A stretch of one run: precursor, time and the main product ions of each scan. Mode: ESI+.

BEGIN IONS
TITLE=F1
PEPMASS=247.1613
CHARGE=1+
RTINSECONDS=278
229.1498 100
193.1278 14
175.1169 19
165.1321 27
157.1054 17
149.1004 4
147.1210 68
133.1048 9
131.0886 4
129.0736 5
123.1204 18
121.1045 12
119.0890 22
109.0680 9
107.0885 9
105.0729 17
97.0676 10
95.0882 7
95.0518 5
93.0724 8
91.0567 15
83.0876 5
81.0722 36
79.0566 5
69.0720 11
67.0563 14
55.0560 4
55.0197 6
END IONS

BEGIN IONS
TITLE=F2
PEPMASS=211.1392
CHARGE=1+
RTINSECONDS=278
193.1285 22
175.1168 23
165.1323 21
157.1059 36
151.1161 19
147.1211 100
133.1050 15
129.0735 10
123.1203 34
123.0838 13
121.1045 20
119.0890 46
109.0678 19
107.0889 24
105.0727 41
97.0675 19
95.0881 17
95.0519 11
93.0726 21
91.0569 50
83.0877 11
83.0514 9
81.0722 84
79.0565 26
69.0719 18
67.0563 29
55.0561 17
55.0197 13
END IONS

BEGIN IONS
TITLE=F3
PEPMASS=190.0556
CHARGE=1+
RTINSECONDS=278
190.0552 54
162.0595 100
144.0485 18
116.0524 13
END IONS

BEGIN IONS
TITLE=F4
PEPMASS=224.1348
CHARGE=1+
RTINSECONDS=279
224.1343 100
207.1649 2
206.0540 2
200.9782 2
165.0594 35
164.0420 2
159.9742 3
155.9791 3
141.9625 2
131.1106 3
126.0256 12
121.0683 19
119.0526 7
113.9667 3
105.0476 3
103.0574 3
99.0470 4
97.9716 2
95.0518 5
93.0725 68
91.0568 20
79.0565 22
77.0406 2
73.0668 24
71.0512 9
60.0827 9
59.0510 4
58.0669 12
END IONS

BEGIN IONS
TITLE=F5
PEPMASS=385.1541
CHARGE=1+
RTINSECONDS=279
303.2124 2
303.1788 35
180.1070 100
162.0962 2
138.0954 7
124.0793 26
121.0922 3
120.0842 5
END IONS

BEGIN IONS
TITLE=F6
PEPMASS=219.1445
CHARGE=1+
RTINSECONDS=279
219.1440 69
203.1489 3
202.1198 3
191.1125 7
179.8152 3
177.0960 100
164.0880 31
163.0801 16
159.0843 4
149.1003 10
149.0638 14
135.0844 6
135.0480 6
133.1045 3
131.0894 5
121.0684 21
119.0888 3
110.1074 3
109.0672 3
107.0520 7
89.1190 3
69.0356 3
END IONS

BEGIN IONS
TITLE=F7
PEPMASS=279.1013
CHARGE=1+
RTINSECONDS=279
279.1010 100
219.0630 44
206.1236 3
204.0490 5
201.0522 29
173.0571 4
149.0276 60
124.0904 3
121.0316 3
97.0674 2
81.0719 2
75.0900 2
END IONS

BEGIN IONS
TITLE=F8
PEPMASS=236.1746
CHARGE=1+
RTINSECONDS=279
236.1728 36
171.1248 13
166.9863 6
144.9990 5
135.0875 7
133.1087 11
128.0689 5
107.0557 4
105.0761 19
104.0736 100
87.1023 17
86.0987 37
59.0326 4
56.0513 32
END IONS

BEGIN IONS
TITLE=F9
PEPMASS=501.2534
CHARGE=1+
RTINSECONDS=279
501.2548 12
460.8396 2
425.3007 2
366.1810 17
272.1356 100
260.1354 5
257.1111 3
254.1245 7
242.1261 2
236.1178 2
212.1134 4
200.1127 3
154.0908 4
136.0798 16
107.0521 21
102.0939 2
94.0675 2
END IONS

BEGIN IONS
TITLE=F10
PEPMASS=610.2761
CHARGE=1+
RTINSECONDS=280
473.1873 100
408.2117 6
379.1427 95
367.1454 11
306.1560 11
261.0974 14
254.1244 34
242.1244 12
226.1292 10
212.1122 14
200.1124 23
163.9288 6
148.0795 8
138.0952 18
138.0255 6
136.0795 19
108.0841 7
107.0522 27
94.0680 22
70.0672 19
END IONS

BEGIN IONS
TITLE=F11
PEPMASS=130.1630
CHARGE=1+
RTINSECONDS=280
130.1628 100
113.9667 2
107.9533 2
104.0004 2
103.0576 2
89.9423 3
88.1146 50
87.0066 16
85.0670 3
84.0831 6
78.0008 3
74.0985 11
74.0258 15
71.9313 3
57.0717 7
END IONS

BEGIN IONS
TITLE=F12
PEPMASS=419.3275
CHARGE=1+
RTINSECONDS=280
410.8275 5
323.1439 5
167.0409 5
149.0276 80
127.1516 9
110.9703 4
85.1036 48
71.0876 100
57.0717 50
END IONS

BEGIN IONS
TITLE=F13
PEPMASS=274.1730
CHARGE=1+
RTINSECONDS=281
274.1725 22
257.1454 82
239.1346 100
221.1244 50
219.0971 6
211.1394 42
203.1117 16
193.1280 61
183.1434 8
175.1167 31
169.1267 34
151.1158 28
147.1207 19
137.0996 9
123.1203 20
121.1044 8
119.0891 13
113.0631 90
111.0837 47
111.0472 50
109.1035 8
109.0678 20
107.0883 9
101.0627 65
95.0881 15
64.8936 6
59.0509 12
55.0561 9
END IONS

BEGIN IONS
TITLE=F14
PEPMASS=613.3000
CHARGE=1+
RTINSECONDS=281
516.3145 16
498.3037 39
480.2918 57
462.2805 100
368.8712 5
337.2623 38
319.2516 16
237.1684 6
227.1852 6
227.1489 13
225.1708 5
213.1694 8
209.1385 20
208.0698 13
199.1539 12
171.1216 9
159.1210 15
157.1056 17
145.1058 9
143.0895 8
126.0256 69
121.1050 8
109.1042 5
107.0884 10
105.0729 7
95.0884 10
93.0725 10
81.0722 8
END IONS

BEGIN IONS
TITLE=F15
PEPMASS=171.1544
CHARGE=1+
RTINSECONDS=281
171.1540 90
148.9817 22
130.9703 9
128.8513 4
125.0998 11
122.8382 4
111.0836 16
107.9535 6
107.0889 5
100.1153 4
93.0728 6
89.9426 11
89.0735 93
83.0879 40
72.0465 100
69.0721 4
55.0561 27
END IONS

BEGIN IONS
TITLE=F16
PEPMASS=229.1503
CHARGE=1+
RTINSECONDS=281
229.1498 100
211.1387 4
193.1277 9
175.1170 19
165.1322 27
157.1058 19
147.1210 77
133.1053 8
129.0734 5
123.1203 20
123.0841 5
121.1048 15
119.0891 20
109.1043 6
109.0680 14
107.0886 10
105.0729 22
97.0674 11
95.0881 7
93.0725 7
91.0568 17
83.0514 4
81.0722 46
79.0565 11
69.0719 8
67.0562 19
55.0561 5
55.0196 5
END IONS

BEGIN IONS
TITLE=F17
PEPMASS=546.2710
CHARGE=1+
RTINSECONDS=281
540.5939 5
409.7139 4
327.6799 4
267.0939 61
263.1561 14
249.0828 6
196.1496 4
147.0687 19
145.0536 7
129.0584 27
127.0431 6
123.0478 9
111.0470 6
105.0366 100
99.0830 5
99.0471 4
97.0312 20
95.0523 3
86.0988 5
85.0308 72
83.0515 8
81.0722 4
81.0360 5
71.0512 48
70.0674 4
69.0358 5
57.0353 9
END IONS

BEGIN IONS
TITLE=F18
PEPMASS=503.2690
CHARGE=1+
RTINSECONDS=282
503.2682 11
397.2234 4
366.1802 20
272.1358 100
260.1355 5
257.1115 3
254.1248 7
212.1130 4
200.1127 3
154.0906 5
138.0954 22
120.0840 3
107.0522 22
94.0679 2
END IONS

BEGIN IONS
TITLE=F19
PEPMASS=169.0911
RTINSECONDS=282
169.0909 14
151.0435 8
141.1431 5
127.0789 10
123.0840 48
111.0841 5
111.0473 22
109.0680 100
95.0883 9
81.0722 62
79.0564 14
53.0673 4
END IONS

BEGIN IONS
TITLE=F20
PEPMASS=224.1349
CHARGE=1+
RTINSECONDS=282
224.1344 100
200.9785 3
181.1865 2
177.9607 2
165.0595 37
159.9734 3
155.9791 2
141.9624 3
137.9680 2
126.0259 7
121.0683 23
119.0525 10
113.9669 4
105.0477 3
103.0572 2
99.0471 3
95.0517 5
93.0726 74
91.0567 17
79.0565 22
77.0407 3
73.0670 9
71.0512 5
60.0827 10
59.0512 2
58.0671 14
53.0403 2
END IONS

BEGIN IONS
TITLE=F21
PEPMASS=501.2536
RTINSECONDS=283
501.2497 13
471.3827 3
366.1803 27
272.1357 100
260.1353 8
257.1093 4
254.1245 7
212.1130 7
200.1131 5
196.1166 3
179.0987 5
154.0904 8
136.0797 28
107.0522 30
105.0473 3
94.0674 3
85.0044 3
58.9995 2
END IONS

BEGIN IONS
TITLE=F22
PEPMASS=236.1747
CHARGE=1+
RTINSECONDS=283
236.1722 39
171.1249 12
135.0871 8
133.1080 16
108.0542 4
105.0761 15
104.0735 100
87.1023 14
86.0988 39
57.0354 7
56.0513 35
END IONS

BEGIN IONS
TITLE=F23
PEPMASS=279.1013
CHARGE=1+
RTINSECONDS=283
279.1011 100
240.8190 2
219.0629 36
204.0486 5
201.0519 21
189.0037 2
173.0562 3
155.0121 2
154.0825 3
149.0276 56
124.0901 5
123.9722 2
121.0317 4
97.0677 3
92.0524 3
57.0718 5
END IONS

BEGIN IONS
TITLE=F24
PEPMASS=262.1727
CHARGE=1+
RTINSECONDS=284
245.1448 16
227.1338 32
209.1230 17
185.1224 21
181.1271 11
169.0908 10
167.1109 12
163.1165 16
127.0790 100
123.0843 9
121.1048 15
121.0681 7
113.0629 43
111.0836 6
109.0678 11
107.0887 14
106.0681 12
99.0833 91
99.0469 6
93.0725 9
85.0672 6
81.0721 14
79.0565 10
71.0511 7
57.0354 40
END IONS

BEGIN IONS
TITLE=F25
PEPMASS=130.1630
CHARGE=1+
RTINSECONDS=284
130.1628 100
113.9673 2
88.1146 53
87.0064 13
84.0831 4
84.0467 2
78.0010 6
74.0986 11
74.0258 12
71.9314 2
68.9405 2
57.0718 8
END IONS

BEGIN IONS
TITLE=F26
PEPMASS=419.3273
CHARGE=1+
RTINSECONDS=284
289.0946 4
200.8583 4
149.0276 93
127.1516 8
95.0884 4
87.9717 4
85.1037 45
71.0876 100
57.0718 49
END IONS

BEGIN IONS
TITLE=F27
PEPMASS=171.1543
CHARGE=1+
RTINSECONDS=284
171.1541 100
148.9812 22
130.9705 7
125.0998 9
111.0835 17
111.0475 4
107.9535 8
93.0725 6
89.9424 13
89.0735 81
83.0880 24
72.9179 3
72.0465 87
71.9313 3
69.0719 4
58.0783 3
55.0560 28
53.0209 2
END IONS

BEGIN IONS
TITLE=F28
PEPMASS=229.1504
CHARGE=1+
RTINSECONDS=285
229.1499 52
193.1282 28
183.1435 15
175.1174 12
173.1231 18
169.0911 30
157.1046 9
147.1208 20
135.0846 41
123.1205 24
123.0841 18
119.0888 18
111.0836 9
109.1044 63
109.0681 100
107.0887 32
95.0882 17
95.0520 8
93.0726 14
91.0566 7
85.0675 14
83.0878 20
81.0722 62
79.0564 8
67.0563 67
59.0510 8
57.0353 23
55.0561 16
END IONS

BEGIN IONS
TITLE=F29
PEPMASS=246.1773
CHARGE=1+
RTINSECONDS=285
229.1497 23
229.1142 10
211.1389 39
193.1281 52
187.1022 4
183.1433 23
175.1164 13
169.0907 83
165.1321 13
151.1163 4
147.1210 9
135.0842 41
127.0790 7
125.0993 8
123.1204 32
123.0840 16
119.0886 4
111.0473 12
109.1040 6
109.0680 100
107.0887 25
105.0728 4
95.0879 4
85.0671 11
83.0878 8
81.0721 35
79.0566 6
67.0562 4
END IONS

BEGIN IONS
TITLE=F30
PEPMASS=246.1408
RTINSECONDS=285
229.1494 24
229.1133 10
211.1391 23
193.1277 53
187.1020 4
183.1438 19
175.1165 14
169.0906 65
165.1320 16
165.0966 3
157.1062 4
147.1208 10
143.1105 6
141.0947 4
135.0844 46
125.0996 11
123.1203 32
123.0841 19
121.1046 5
119.0887 6
111.0473 11
109.0679 100
107.0884 26
95.0884 9
85.0672 11
83.0877 8
81.0721 31
79.0564 6
END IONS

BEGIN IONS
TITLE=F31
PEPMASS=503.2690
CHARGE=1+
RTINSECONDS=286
503.2679 10
397.2228 3
366.1799 21
272.1356 100
260.1353 6
257.1111 2
254.1244 7
212.1128 5
200.1129 4
154.0906 6
138.0953 25
120.0841 2
107.0522 26
94.0678 3
END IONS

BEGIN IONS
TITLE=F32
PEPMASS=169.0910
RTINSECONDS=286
169.0907 11
151.0794 5
141.1431 5
127.0789 8
123.0841 43
111.0473 24
109.0680 100
103.0144 4
95.0884 6
81.0722 71
79.0565 14
71.0148 5
69.0354 4
57.0350 4
END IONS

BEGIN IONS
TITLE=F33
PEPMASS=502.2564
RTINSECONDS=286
502.2595 8
367.1839 27
366.1801 29
273.1392 37
272.1356 100
261.1392 6
260.1354 16
254.1251 10
212.1126 9
201.1159 5
200.1125 6
198.0974 3
178.0184 3
154.0907 17
138.0955 6
137.0829 7
136.0796 39
108.0555 4
107.0522 48
104.9448 4
94.0675 4
79.0563 4
55.0560 4
END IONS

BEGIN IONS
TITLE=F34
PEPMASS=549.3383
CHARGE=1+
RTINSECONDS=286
514.2980 12
496.2881 80
478.2768 58
460.2661 17
353.2576 13
335.2461 21
215.1491 7
213.1293 28
211.1509 7
208.0712 10
185.1387 6
175.1163 8
147.1213 14
145.1048 14
133.1049 11
131.0889 9
126.0256 100
121.1043 7
108.0144 10
107.0881 8
105.0726 10
95.0882 7
93.0728 14
85.0675 8
81.0720 11
79.0566 9
72.0829 10
70.0671 19
END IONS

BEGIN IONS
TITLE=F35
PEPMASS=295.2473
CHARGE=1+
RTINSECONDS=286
295.2462 100
277.2217 4
222.1553 50
194.1600 4
191.8401 3
156.1063 12
123.1204 68
95.0881 7
84.0831 6
81.0722 24
79.0563 4
69.0719 4
58.0670 7
57.0718 4
END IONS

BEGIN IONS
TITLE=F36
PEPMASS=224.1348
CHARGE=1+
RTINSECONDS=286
224.1345 100
200.9783 3
194.9211 1
165.0594 33
159.9734 2
155.9793 3
146.8795 1
141.9628 2
126.0259 6
121.0684 21
119.0526 8
113.9671 5
105.0476 4
103.0571 3
99.0467 2
95.0517 4
93.0725 61
91.0567 16
79.0565 22
77.0408 3
73.0668 1
71.0512 5
60.0826 9
58.0670 14
53.0404 2
END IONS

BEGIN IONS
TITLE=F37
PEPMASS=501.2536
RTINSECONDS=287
501.2537 12
478.0145 2
368.3813 2
366.1798 60
306.1597 3
272.1356 100
260.1357 13
258.1184 2
257.1115 3
254.1243 5
212.1126 4
200.1132 6
182.0650 2
179.1000 3
154.0905 15
136.0797 54
120.0843 3
108.0842 3
107.0521 44
94.0677 7
93.0731 2
79.0565 4
END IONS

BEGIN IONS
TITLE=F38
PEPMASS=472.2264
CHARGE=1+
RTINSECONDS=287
472.2253 46
366.1802 32
365.1742 4
364.1640 3
306.1577 6
292.1406 3
272.1364 3
260.1355 18
259.1269 4
258.1193 21
242.1231 4
213.0957 2
200.1128 12
198.0975 5
186.0967 5
166.0920 2
154.0906 18
136.0795 6
107.0522 100
94.0679 11
79.0564 7
END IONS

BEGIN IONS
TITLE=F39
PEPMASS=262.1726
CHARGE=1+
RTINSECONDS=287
227.1340 25
209.1231 13
185.1228 14
169.0904 8
167.1117 13
163.1163 7
127.0790 100
123.0840 6
121.1049 7
113.0630 41
109.1045 10
109.0682 13
107.0882 7
99.0832 84
83.0053 6
81.0721 14
71.0508 6
57.0353 43
END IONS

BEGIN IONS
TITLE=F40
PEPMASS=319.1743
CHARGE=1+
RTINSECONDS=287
319.1722 5
302.1117 3
301.1631 20
291.1806 3
273.1676 22
256.1013 2
231.1572 2
194.0866 37
176.0757 5
166.0909 75
149.0874 2
148.0798 100
142.0629 2
138.9860 2
136.0795 2
135.0722 3
134.0641 12
132.0850 4
124.0795 5
120.0843 3
106.0681 16
93.0724 3
81.0721 2
67.0563 3
END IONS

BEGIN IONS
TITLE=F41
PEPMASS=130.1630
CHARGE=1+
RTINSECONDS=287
130.1628 100
125.9644 2
107.9537 2
89.9426 3
88.1146 48
87.0064 12
86.0984 2
86.0087 2
84.0831 6
84.0465 2
78.0009 3
74.0985 11
74.0258 12
57.0717 9
53.9897 1
END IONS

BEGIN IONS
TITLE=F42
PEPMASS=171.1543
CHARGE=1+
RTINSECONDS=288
171.1541 95
148.9811 25
130.9702 9
125.9638 4
125.0997 6
111.0839 19
107.9534 6
107.0886 6
100.1151 4
93.0725 8
89.9425 13
89.0735 86
83.0879 34
72.0465 100
71.9315 6
69.0718 4
67.9901 3
55.0561 27
END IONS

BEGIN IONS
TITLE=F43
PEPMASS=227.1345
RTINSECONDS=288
227.1334 13
209.1234 11
199.1505 9
191.1120 17
173.1005 10
169.0908 67
167.1116 9
163.1166 20
153.0558 8
149.1003 33
145.1048 10
135.0840 11
123.0838 100
121.1048 43
119.0885 8
116.9752 7
113.0628 9
111.0472 14
109.0680 23
107.0885 13
99.0834 14
97.0673 8
95.0518 14
93.0726 17
83.0515 10
81.0722 14
79.0564 9
57.0353 9
END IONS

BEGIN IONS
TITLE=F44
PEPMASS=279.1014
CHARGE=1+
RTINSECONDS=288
279.1012 100
232.9467 2
219.0633 34
212.7552 2
204.0500 4
201.0522 28
173.0563 3
171.0398 2
149.0277 58
124.0906 4
121.0318 3
115.9926 2
108.0472 3
92.0524 2
84.0679 2
81.0721 2
59.9243 2
57.0718 5
END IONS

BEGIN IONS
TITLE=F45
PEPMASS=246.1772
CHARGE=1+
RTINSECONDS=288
229.1496 26
229.1146 20
211.1388 31
193.1278 67
187.1023 6
183.1430 22
175.1169 17
171.1064 5
169.0907 72
165.1320 17
151.1162 7
147.1211 7
143.1107 6
135.0843 50
125.0997 7
123.1205 31
123.0837 23
119.0885 3
111.0472 11
109.0679 100
107.0886 21
103.1048 3
95.0880 8
85.0673 16
83.0877 9
82.9631 3
81.0722 35
55.0561 4
END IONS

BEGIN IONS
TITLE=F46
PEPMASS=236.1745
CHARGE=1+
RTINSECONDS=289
236.1733 31
171.1247 12
135.0879 8
133.1082 14
107.0556 7
105.0762 12
104.0736 100
96.0747 5
87.1020 12
86.0989 53
56.0514 27
END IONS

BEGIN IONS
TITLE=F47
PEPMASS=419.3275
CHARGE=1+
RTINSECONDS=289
337.1185 5
294.9251 4
260.8628 4
249.8555 5
149.0276 74
127.1515 4
120.0844 6
97.0672 5
85.1036 41
71.0876 100
57.0718 47
END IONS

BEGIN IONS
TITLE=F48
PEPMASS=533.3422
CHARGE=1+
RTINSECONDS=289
480.2914 100
479.2782 6
462.2797 46
337.2612 16
319.2511 7
209.1390 6
208.0701 8
199.1536 6
185.1381 6
175.1158 6
173.1371 7
161.1362 7
159.1216 16
157.1056 12
147.1212 12
145.1053 10
133.1053 12
126.0257 85
121.1052 6
119.0890 9
109.1043 6
108.0144 7
107.0885 12
105.0730 11
95.0885 7
93.0726 7
85.0675 6
81.0722 9
END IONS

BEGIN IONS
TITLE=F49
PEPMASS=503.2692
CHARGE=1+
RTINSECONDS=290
503.2684 13
397.2238 3
366.1800 38
272.1357 100
260.1355 9
257.1115 2
254.1246 7
212.1129 4
200.1131 4
166.0908 3
154.0906 9
138.0953 34
136.0797 2
120.0842 2
107.0522 31
94.0680 4
79.0565 2
END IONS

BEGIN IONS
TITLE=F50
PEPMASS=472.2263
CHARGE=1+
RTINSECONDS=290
472.2251 49
366.1797 37
365.1721 5
364.1642 5
306.1568 7
292.1413 2
260.1355 18
259.1277 3
258.1195 19
200.1129 11
198.0973 4
186.0969 6
154.0905 18
137.0640 2
136.0794 6
119.0528 2
107.0522 100
94.0677 10
79.0564 7
END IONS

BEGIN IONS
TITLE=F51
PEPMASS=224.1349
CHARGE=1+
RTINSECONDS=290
224.1344 100
221.0328 2
200.9783 4
165.0594 30
159.9741 3
155.9790 2
155.1843 1
141.9629 4
137.9686 1
126.0256 3
123.0528 1
121.0683 25
119.0527 8
113.9670 4
105.0479 3
103.0570 3
95.0518 5
93.0726 61
91.0568 19
79.0565 21
77.0407 2
73.0671 2
71.0512 1
60.0827 8
58.0670 13
53.0403 2
END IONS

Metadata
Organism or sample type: Mus musculus
Acquired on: Q Exactive
Project: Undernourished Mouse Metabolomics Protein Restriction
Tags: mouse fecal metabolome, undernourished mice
